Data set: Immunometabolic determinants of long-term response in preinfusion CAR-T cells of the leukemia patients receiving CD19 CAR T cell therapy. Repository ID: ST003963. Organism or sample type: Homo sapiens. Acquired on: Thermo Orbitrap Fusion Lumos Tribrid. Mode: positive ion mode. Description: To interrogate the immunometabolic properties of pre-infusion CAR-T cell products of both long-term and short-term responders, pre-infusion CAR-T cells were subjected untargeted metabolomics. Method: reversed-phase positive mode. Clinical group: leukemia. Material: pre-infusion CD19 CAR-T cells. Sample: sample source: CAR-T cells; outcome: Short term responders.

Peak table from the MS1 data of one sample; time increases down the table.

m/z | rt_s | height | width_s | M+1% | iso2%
779.5395 | 717 | 2.4e5 | 7 | - | -
734.6013 | 717 | 2.3e5 | 6 | - | -
797.5876 | 717 | 2.3e5 | 10 | - | -
773.6572 | 717 | 2.2e5 | 10 | - | -
754.5718 | 717 | 2.2e5 | 9 | - | -
528.3088 | 717 | 2.0e5 | 9 | - | -
502.2933 | 717 | 2.0e5 | 12 | - | -
1175.7006 | 717 | 1.8e5 | 2 | - | -
824.6500 | 717 | 1.8e5 | 7 | - | -
796.6199 | 717 | 1.6e5 | 11 | - | -
641.6627 | 717 | 1.6e5 | 6 | - | -
816.5880 | 717 | 1.6e5 | 14 | - | -
692.5246 | 717 | 1.5e5 | 9 | - | -
726.5093 | 717 | 1.5e5 | 4 | - | -
911.5616 | 718 | 1.2e6 | 5 | 51 | 23
837.6815 | 718 | 1.1e6 | 7 | 50 | -
768.5895 | 718 | 8.1e5 | 11 | 46 | -
115.1228 | 718 | 7.6e5 | 4 | - | -
642.6661 | 718 | 6.7e5 | 6 | - | -
759.6379 | 718 | 4.5e5 | 11 | - | -
772.5225 | 718 | 4.1e5 | 8 | 29 | -
613.6397 | 718 | 3.9e5 | 8 | - | -
379.9167 | 718 | 3.8e5 | 5 | - | -
909.5453 | 718 | 3.8e5 | 5 | 66 | -
812.6720 | 718 | 3.8e5 | 11 | - | -
878.5843 | 718 | 3.7e5 | 6 | - | -
684.2034 | 718 | 3.7e5 | 18 | - | -
878.6996 | 718 | 3.5e5 | 10 | - | -
889.5778 | 718 | 3.2e5 | 4 | - | -
859.5301 | 718 | 3.1e5 | 3 | - | -
887.5611 | 718 | 3.1e5 | 4 | - | -
882.6011 | 718 | 3.0e5 | 7 | - | -
812.5183 | 718 | 3.0e5 | 5 | - | -
515.8915 | 718 | 2.8e5 | 3 | - | -
425.1348 | 718 | 2.6e5 | 4 | - | -
821.6504 | 718 | 2.1e5 | 5 | - | -
493.1223 | 718 | 2.1e5 | 4 | - | -
686.2018 | 718 | 2.1e5 | 17 | - | -
742.5375 | 718 | 2.0e5 | 11 | - | -
741.5615 | 718 | 1.9e5 | 7 | - | -
